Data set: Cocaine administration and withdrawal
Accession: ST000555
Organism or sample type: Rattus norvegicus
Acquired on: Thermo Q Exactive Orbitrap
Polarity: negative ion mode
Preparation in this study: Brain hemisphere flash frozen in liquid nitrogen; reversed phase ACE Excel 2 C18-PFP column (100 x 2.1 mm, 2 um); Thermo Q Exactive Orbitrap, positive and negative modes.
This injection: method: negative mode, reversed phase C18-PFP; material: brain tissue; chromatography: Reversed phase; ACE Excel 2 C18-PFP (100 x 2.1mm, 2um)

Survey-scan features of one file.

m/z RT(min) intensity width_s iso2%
672.3 5.77 7.1e3 2 -
250.4 5.77 5.6e3 4 -
891.4 5.78 2.7e4 10 -
837.0 5.78 2.4e4 4 -
536.7 5.78 1.4e4 4 -
374.4 5.78 1.3e4 3 -
991.8 5.78 9.5e3 8 -
239.2 5.78 9.1e3 3 -
355.3 5.78 9.1e3 3 -
701.0 5.78 8.6e3 2 -
343.4 5.78 7.8e3 10 -
449.5 5.78 7.5e3 7 -
825.7 5.78 7.2e3 8 -
727.5 5.78 7.2e3 5 -
767.6 5.78 7.1e3 8 -
709.1 5.78 7.0e3 3 -
786.5 5.78 5.7e3 3 -
521.7 5.78 5.5e3 5 -
934.4 5.78 5.5e3 4 -
858.9 5.79 2.4e4 7 -
916.3 5.79 2.2e4 4 -
839.5 5.79 2.1e4 4 -
501.4 5.79 1.7e4 4 -
987.5 5.79 1.3e4 6 -
733.2 5.79 1.2e4 4 -
677.7 5.79 1.2e4 8 -
407.4 5.79 1.0e4 8 -
398.3 5.79 9.4e3 4 -
801.4 5.79 8.5e3 4 -
638.5 5.79 7.2e3 4 -
893.3 5.79 6.6e3 2 -
918.2 5.79 3.2e4 4 -
917.3 5.79 2.6e4 3 -
316.2 5.79 2.2e4 5 -
980.1 5.79 2.0e4 2 -
925.4 5.79 1.9e4 4 -
650.7 5.79 1.2e4 13 -
804.6 5.79 1.1e4 2 -
751.2 5.79 9.6e3 3 -
716.3 5.79 8.7e3 4 -
703.8 5.79 8.6e3 7 -
123.0 5.79 6.8e3 24 -
983.0 5.79 6.5e3 3 -
420.6 5.79 6.1e3 10 -
614.7 5.79 5.9e3 3 -
857.6 5.80 3.6e4 10 -
848.0 5.80 3.0e4 15 -
517.5 5.80 2.9e4 23 -
394.0 5.80 1.8e4 6 -
964.5 5.80 1.8e4 4 -
906.3 5.80 1.7e4 7 -
842.2 5.80 1.6e4 13 -
950.2 5.80 1.5e4 4 -
974.2 5.80 9.3e3 4 -
684.0 5.80 9.1e3 3 -
607.2 5.80 8.7e3 3 -
866.6 5.80 8.7e3 7 -
810.8 5.80 8.7e3 2 -
753.4 5.80 5.9e3 4 -
938.1 5.81 3.0e4 8 -
949.4 5.81 1.2e4 7 -
555.4 5.81 6.9e3 4 -
480.7 5.81 6.4e3 3 -
913.6 5.82 2.9e4 8 -
896.4 5.82 2.2e4 5 -
291.3 5.82 1.8e4 2 -
383.0 5.82 1.1e4 4 -
865.3 5.82 1.1e4 12 -
823.1 5.82 9.3e3 2 -
594.9 5.82 8.5e3 2 -
713.5 5.82 8.2e3 6 -
803.9 5.82 7.9e3 4 -
326.3 5.82 7.2e3 16 -
476.5 5.82 6.7e3 15 -
938.4 5.82 2.7e4 9 -
980.7 5.82 2.2e4 4 -
819.5 5.82 1.9e4 11 -
728.6 5.82 1.8e4 5 -
940.3 5.82 1.6e4 15 -
923.2 5.82 1.5e4 5 -
556.1 5.82 1.5e4 2 -
978.2 5.82 1.1e4 5 -
827.4 5.82 1.1e4 7 -
911.5 5.82 9.9e3 4 -
293.2 5.82 9.7e3 5 -
443.4 5.82 9.3e3 5 -
273.2 5.82 8.6e3 5 -
853.1 5.82 8.6e3 2 -
910.7 5.82 8.3e3 7 -
672.6 5.82 7.9e3 8 -
727.7 5.82 7.7e3 11 -
603.3 5.82 7.4e3 6 -
700.5 5.82 5.8e3 5 -
350.5 5.83 2.9e4 4 -
920.9 5.83 1.4e4 2 -
961.1 5.83 1.4e4 3 -
473.4 5.83 1.3e4 13 -
428.9 5.83 1.2e4 7 -
951.8 5.83 1.2e4 5 -
441.4 5.83 9.6e3 5 -
430.1 5.83 8.5e3 4 -
797.5 5.83 7.6e3 7 -
799.2 5.83 7.5e3 4 -
356.3 5.84 2.3e4 3 -
792.5 5.84 1.7e4 3 -
829.7 5.84 1.3e4 7 -
966.3 5.84 1.3e4 10 -
922.3 5.84 1.3e4 4 -
698.6 5.84 1.0e4 9 -
750.5 5.84 7.1e3 4 -
228.4 5.84 7.1e3 4 -
604.5 5.84 5.9e3 4 -
507.5 5.84 3.2e4 3 -
821.4 5.84 1.5e4 5 -
792.8 5.84 1.2e4 7 -
687.1 5.84 1.2e4 3 -
826.1 5.84 1.1e4 3 -
250.9 5.84 1.1e4 4 -
989.1 5.84 1.0e4 7 -
437.4 5.84 7.4e3 3 -
493.3 5.84 7.4e3 8 -
968.0 5.84 6.7e3 3 -
640.4 5.84 6.2e3 10 -
591.5 5.84 5.5e3 8 -
914.8 5.85 2.9e4 3 -
599.5 5.85 2.6e4 3 23
634.9 5.85 2.6e4 7 -
400.1 5.85 1.8e4 6 -
946.1 5.85 1.6e4 6 -
932.2 5.85 1.6e4 8 -
696.9 5.85 1.2e4 4 -
672.1 5.85 1.1e4 4 -
934.9 5.85 1.1e4 9 -
754.5 5.85 1.0e4 17 -
558.7 5.85 9.7e3 3 -
989.8 5.85 8.8e3 4 -
749.7 5.85 8.3e3 8 -
375.2 5.85 6.1e3 7 -
682.5 5.86 1.8e4 8 -
715.6 5.86 1.6e4 9 -
955.2 5.86 1.5e4 7 -
763.4 5.86 1.4e4 7 -
958.4 5.86 1.4e4 17 -
936.2 5.86 1.2e4 5 -
919.6 5.86 1.1e4 3 -
710.8 5.86 1.0e4 3 -
241.2 5.86 9.6e3 11 -
709.9 5.86 8.4e3 3 -
607.0 5.86 8.2e3 8 -
434.5 5.86 8.1e3 3 -
393.4 5.86 8.1e3 3 -
925.0 5.86 3.1e4 12 -
929.3 5.86 2.1e4 11 -
355.0 5.86 1.4e4 8 -
907.5 5.86 1.2e4 3 -
735.7 5.86 1.2e4 3 -
870.2 5.86 1.1e4 3 -
824.5 5.86 1.0e4 3 -
950.8 5.86 9.4e3 4 -
673.4 5.86 9.0e3 4 -
868.0 5.86 8.1e3 2 -
609.3 5.86 6.0e3 10 -
871.5 5.87 2.1e4 4 -
774.7 5.87 1.8e4 7 -
932.5 5.87 1.7e4 3 -
896.1 5.87 1.6e4 7 -
941.4 5.87 1.4e4 4 -
886.2 5.87 1.3e4 4 -
703.3 5.87 9.8e3 4 -
808.2 5.87 9.6e3 3 -
998.3 5.87 6.9e3 4 -
854.4 5.88 2.7e4 5 -
899.5 5.88 2.3e4 3 -
933.5 5.88 2.3e4 2 -
864.5 5.88 2.1e4 6 -
957.6 5.88 1.8e4 11 -
926.8 5.88 1.4e4 7 -
213.1 5.88 1.4e4 4 -
981.5 5.88 1.3e4 3 -
619.9 5.88 1.3e4 1 -
970.0 5.88 1.2e4 7 -
948.2 5.88 1.1e4 12 -
736.6 5.88 1.1e4 9 -
947.4 5.88 9.8e3 5 -
953.3 5.88 9.0e3 14 -
466.4 5.88 8.3e3 4 -
963.3 5.88 8.3e3 5 -
264.8 5.88 7.5e3 3 -
985.2 5.88 7.2e3 7 -
752.5 5.89 1.5e4 1 -
726.6 5.89 1.2e4 7 -
922.6 5.89 9.0e3 3 -
886.8 5.89 7.3e3 3 -
866.0 5.89 7.1e3 6 -
721.3 5.89 7.0e3 8 -
771.8 5.89 6.1e3 3 -
979.9 5.89 2.4e4 4 -
596.1 5.89 2.1e4 2 -
944.0 5.89 1.9e4 9 -
671.5 5.89 1.7e4 7 -
518.5 5.89 1.6e4 5 -
636.8 5.89 1.0e4 5 -
968.6 5.89 9.7e3 5 -
826.4 5.89 9.0e3 16 -
465.6 5.89 7.2e3 4 -
696.4 5.89 7.1e3 4 -
777.2 5.89 7.1e3 7 -
988.6 5.89 6.6e3 3 -
604.8 5.89 5.7e3 4 -
944.5 5.90 2.3e4 4 -
900.5 5.90 2.3e4 7 -
734.5 5.90 2.2e4 7 -
927.4 5.90 1.8e4 3 -
433.4 5.90 1.6e4 9 -
997.2 5.90 1.4e4 6 -
982.0 5.90 1.3e4 4 -
582.2 5.90 1.3e4 3 -
699.0 5.90 1.0e4 5 -
972.3 5.90 9.4e3 2 -
597.0 5.90 9.1e3 3 -
750.8 5.90 7.3e3 4 -
915.2 5.91 2.8e4 12 -
682.9 5.91 1.6e4 9 -
858.6 5.91 1.6e4 7 -
337.4 5.91 1.3e4 4 -
753.3 5.91 9.7e3 5 -
651.5 5.91 7.0e3 4 -
962.1 5.91 6.1e3 10 -
705.3 5.91 5.9e3 3 -
539.5 5.91 5.8e3 6 -
883.4 5.92 3.3e4 7 -
863.5 5.92 3.3e4 4 -
557.4 5.92 2.6e4 5 -
382.3 5.92 2.0e4 2 -
914.5 5.92 2.0e4 3 -
684.2 5.92 1.5e4 5 -
639.8 5.92 1.4e4 3 -
955.6 5.92 1.3e4 3 -
432.8 5.92 1.3e4 4 -
910.4 5.92 1.2e4 5 -
664.9 5.92 1.2e4 3 -
336.5 5.92 1.1e4 3 -
608.8 5.92 1.0e4 4 -
583.1 5.92 9.3e3 2 -
823.6 5.92 7.2e3 6 -
970.3 5.92 7.0e3 2 -
436.6 5.92 7.0e3 5 -
189.0 5.92 6.1e3 10 -
931.5 5.92 2.2e4 6 -
897.5 5.92 1.8e4 5 -
661.7 5.92 1.7e4 3 -
912.1 5.92 1.3e4 10 -
908.9 5.92 1.2e4 1 -
775.5 5.92 1.2e4 10 -
652.6 5.92 1.1e4 3 -
983.6 5.92 1.1e4 4 -
673.7 5.92 9.9e3 3 -
443.6 5.92 9.5e3 3 -
738.8 5.92 7.8e3 2 -
250.9 5.92 7.5e3 3 -
638.5 5.92 7.3e3 7 -
500.5 5.92 7.1e3 2 -
494.4 5.92 5.9e3 6 -
653.4 5.93 3.6e4 21 -
857.3 5.93 2.6e4 3 -
987.6 5.93 2.4e4 4 -
964.0 5.93 1.2e4 1 -
992.2 5.93 9.2e3 7 -
478.5 5.93 8.3e3 4 -
984.1 5.93 8.2e3 4 -
809.3 5.93 8.0e3 5 -
810.5 5.93 7.8e3 10 -
788.4 5.93 7.7e3 4 -
628.4 5.93 7.6e3 5 -
515.7 5.93 7.2e3 2 -
730.7 5.93 6.5e3 4 -
600.3 5.93 5.6e3 2 -
847.6 5.94 3.1e4 8 -
853.9 5.94 3.0e4 2 -
899.3 5.94 2.3e4 2 -
791.5 5.94 1.9e4 11 -
529.8 5.94 1.6e4 3 -
978.1 5.94 1.3e4 3 -
838.8 5.94 1.3e4 4 -
578.0 5.94 1.2e4 2 -
583.8 5.94 1.0e4 3 -
786.5 5.94 9.7e3 6 -
630.5 5.94 8.8e3 4 -
592.7 5.94 8.1e3 6 -
772.5 5.94 8.1e3 5 -
812.3 5.94 7.8e3 5 -
111.1 5.94 7.5e3 4 -
605.8 5.94 7.3e3 4 -
613.4 5.94 6.2e3 4 -
900.2 5.95 2.5e4 2 -
683.4 5.95 1.7e4 7 -
773.6 5.95 1.6e4 11 -
916.0 5.95 1.4e4 6 -
682.5 5.95 1.3e4 5 -
952.1 5.95 1.3e4 4 -
800.3 5.95 1.3e4 4 -
681.3 5.95 1.0e4 2 -
949.9 5.95 9.5e3 5 -
996.1 5.95 8.4e3 15 -
929.0 5.95 8.3e3 4 -
971.1 5.95 8.3e3 8 -
530.2 5.95 7.8e3 3 -
621.2 5.95 7.1e3 4 -
814.4 5.95 6.7e3 5 -
731.7 5.95 1.5e4 7 -
647.4 5.95 1.4e4 2 -
837.9 5.95 1.3e4 20 -
917.4 5.95 1.1e4 6 -
993.5 5.95 1.1e4 3 -
308.5 5.95 1.0e4 4 -
851.2 5.95 9.7e3 6 -
451.5 5.95 9.0e3 4 -
943.3 5.95 8.6e3 3 -
637.8 5.95 8.6e3 3 -
725.7 5.95 8.2e3 7 -
644.0 5.95 7.3e3 7 -
955.2 5.95 6.6e3 4 -
137.0 5.95 6.5e3 3 -
317.2 5.96 3.6e4 2 -
878.5 5.96 2.8e4 13 -
789.4 5.96 2.8e4 9 -
987.8 5.96 2.8e4 2 -
923.0 5.96 1.6e4 5 -
762.7 5.96 1.5e4 6 -
837.4 5.96 1.4e4 5 -
888.1 5.96 1.4e4 2 -
982.3 5.96 1.3e4 7 -
842.2 5.96 1.3e4 9 -
419.5 5.96 1.2e4 3 -
584.2 5.96 1.1e4 4 -
784.4 5.96 1.0e4 5 -
729.7 5.96 9.0e3 8 -
219.2 5.96 7.5e3 6 -
421.0 5.97 3.5e4 3 -
299.3 5.97 2.8e4 2 -
378.1 5.97 2.4e4 2 -
896.8 5.97 2.0e4 6 -
746.1 5.97 1.8e4 3 -
892.4 5.97 1.5e4 4 -
318.4 5.97 1.4e4 3 -
885.8 5.97 1.2e4 5 -
982.8 5.97 1.2e4 4 -
802.3 5.97 1.2e4 4 -
869.4 5.97 1.2e4 11 -
994.8 5.97 1.1e4 3 -
398.4 5.97 1.1e4 7 -
709.4 5.97 9.4e3 6 -
629.5 5.97 9.3e3 6 -
811.4 5.97 9.2e3 5 -
909.6 5.97 7.6e3 3 -
407.3 5.97 6.9e3 2 -
818.3 5.97 3.7e4 11 -
987.2 5.97 2.4e4 5 -
775.1 5.97 2.3e4 12 -
538.5 5.97 1.9e4 5 -
535.4 5.97 1.6e4 5 -
895.9 5.97 1.1e4 5 -
722.8 5.97 9.7e3 3 -
694.4 5.97 7.9e3 13 -
937.6 5.97 7.4e3 2 -
673.0 5.97 7.3e3 5 -
461.4 5.97 7.0e3 11 -
813.4 5.97 6.2e3 11 -
309.4 5.98 3.1e4 4 -
732.7 5.98 1.7e4 8 -
310.6 5.98 1.1e4 4 -
657.8 5.98 1.1e4 4 -
383.2 5.98 1.1e4 6 -
933.5 5.98 8.4e3 5 -
589.6 5.98 6.5e3 2 -
992.7 5.98 5.6e3 3 -
355.3 5.99 2.8e4 4 -
980.6 5.99 2.0e4 2 -
452.5 5.99 1.8e4 3 -
665.7 5.99 1.6e4 2 -
184.1 5.99 1.6e4 34 -
795.3 5.99 1.6e4 8 -
743.6 5.99 1.3e4 3 -
687.0 5.99 1.2e4 3 -
884.6 5.99 1.1e4 6 -
747.4 5.99 9.2e3 3 -
585.4 5.99 7.0e3 8 -
365.4 5.99 6.6e3 4 -
731.3 5.99 6.4e3 2 -
961.6 5.99 5.9e3 3 -
886.3 5.99 5.5e3 5 -
498.4 5.99 5.5e3 4 -
898.5 5.99 2.9e4 11 -
967.2 5.99 2.5e4 7 -
384.4 5.99 1.9e4 3 -
795.7 5.99 1.8e4 5 -
823.6 5.99 1.7e4 4 -
427.2 5.99 1.6e4 3 -
957.2 5.99 1.4e4 4 -
893.3 5.99 9.2e3 4 -
